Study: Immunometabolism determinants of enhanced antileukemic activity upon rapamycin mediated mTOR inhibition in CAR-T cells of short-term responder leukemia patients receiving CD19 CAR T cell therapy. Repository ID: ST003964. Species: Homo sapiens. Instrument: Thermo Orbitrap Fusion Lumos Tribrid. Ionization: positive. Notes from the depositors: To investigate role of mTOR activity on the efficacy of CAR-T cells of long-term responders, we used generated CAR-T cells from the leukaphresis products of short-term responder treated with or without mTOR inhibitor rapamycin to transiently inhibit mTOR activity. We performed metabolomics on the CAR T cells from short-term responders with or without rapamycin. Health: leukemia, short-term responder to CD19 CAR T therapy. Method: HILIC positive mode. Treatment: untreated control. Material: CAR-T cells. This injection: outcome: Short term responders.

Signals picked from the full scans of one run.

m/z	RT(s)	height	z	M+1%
334.1543	564	2.9e5	1	13
106.0863	566	7.9e5	-	-
117.1136	566	6.2e5	1	14
298.0833	566	1.5e5	-	-
251.0697	566	7.7e5	-	-
207.1240	566	1.9e5	-	-
266.1807	566	1.8e5	-	-
124.0869	567	4.1e5	-	-
273.0517	567	1.3e5	-	-
80.9479	567	1.2e5	-	-
83.0604	568	1.4e6	-	-
265.1772	568	1.3e6	-	-
235.2381	568	5.5e5	1	14
216.1707	568	1.7e5	-	-
121.9661	570	3.4e5	-	-
262.0857	570	3.3e5	-	-
101.0710	570	2.1e5	-	-
211.1441	570	1.8e5	-	-
216.0278	572	2.5e5	-	-
175.0012	572	1.6e5	-	-
106.0863	572	9.0e5	-	-
200.9967	572	6.6e5	-	-
117.1135	572	4.2e5	-	-
158.0125	572	4.0e5	-	-
157.9746	572	2.7e5	-	-
139.9879	572	2.7e5	-	-
154.0050	572	1.3e5	-	-
121.0842	572	1.2e5	-	-
100.1121	573	2.4e5	-	-
225.0541	573	1.8e5	-	-
165.0510	573	4.2e5	1	11
122.0871	574	4.9e5	-	-
119.0682	574	2.4e5	-	-
81.0447	574	5.6e5	-	-
721.5059	574	2.3e5	-	-
287.0398	574	1.8e5	-	-
102.1277	575	1.1e6	-	-
247.0360	575	1.6e5	-	-
106.0862	576	1.3e6	-	-
105.0659	576	1.4e5	-	-
89.0345	576	3.5e5	-	-
210.9931	577	2.3e5	-	-
391.1362	577	1.2e5	-	-
150.0631	577	1.4e6	1	9
108.0525	577	1.3e6	1	7
92.0575	577	7.8e5	-	-
120.0763	577	2.6e5	-	-
197.1284	577	2.4e5	-	-
94.0732	577	1.9e5	-	-
91.0542	577	1.9e5	-	-
722.5090	577	1.4e5	-	-
647.4587	577	1.3e5	-	-
79.0542	577	1.3e5	-	-
132.0524	578	1.3e6	1	10
211.0535	578	7.3e5	-	-
168.0863	578	6.6e5	-	-
389.0917	578	6.6e5	1	17
145.0842	578	5.8e5	1	14
411.0737	578	3.9e5	1	21
103.0497	578	3.6e5	-	-
103.0542	578	2.5e5	-	-
191.0896	578	2.4e5	-	-
431.1398	578	2.2e5	-	-
555.1737	578	2.0e5	-	-
310.9791	578	1.8e5	-	-
122.0681	578	1.6e5	-	-
270.0381	578	1.4e5	-	-
454.1606	578	1.4e5	-	-
166.7934	578	1.2e5	-	-
537.2011	579	1.2e6	1	30
81.0447	579	5.5e5	-	-
283.0305	579	4.1e5	-	-
521.2233	579	3.8e5	1	39
395.1955	579	3.3e5	-	-
249.0801	579	2.1e5	-	-
106.0732	579	1.7e5	-	-
394.1026	579	1.6e5	-	-
285.0260	579	1.5e5	-	-
536.1975	579	1.2e5	-	-
122.0811	579	6.8e5	-	-
336.0490	579	4.4e5	1	25
308.1389	579	3.5e5	-	-
205.0455	579	3.4e5	-	-
333.1719	579	3.1e5	-	-
559.1828	579	2.3e5	-	-
167.0765	579	2.0e5	-	-
167.1072	579	2.0e5	-	-
422.1954	579	1.7e5	-	-
353.0864	579	1.6e5	-	-
471.0440	579	1.5e5	-	-
557.1693	579	1.3e5	-	-
227.0275	579	1.2e5	-	-
167.0963	580	8.0e5	-	-
132.1018	580	6.9e5	-	-
89.0345	580	6.4e5	-	-
144.1132	580	3.3e5	-	-
391.0873	580	2.7e5	-	-
126.1365	580	1.4e5	-	-
220.1082	580	1.2e5	-	-
250.0857	580	5.1e5	1	14
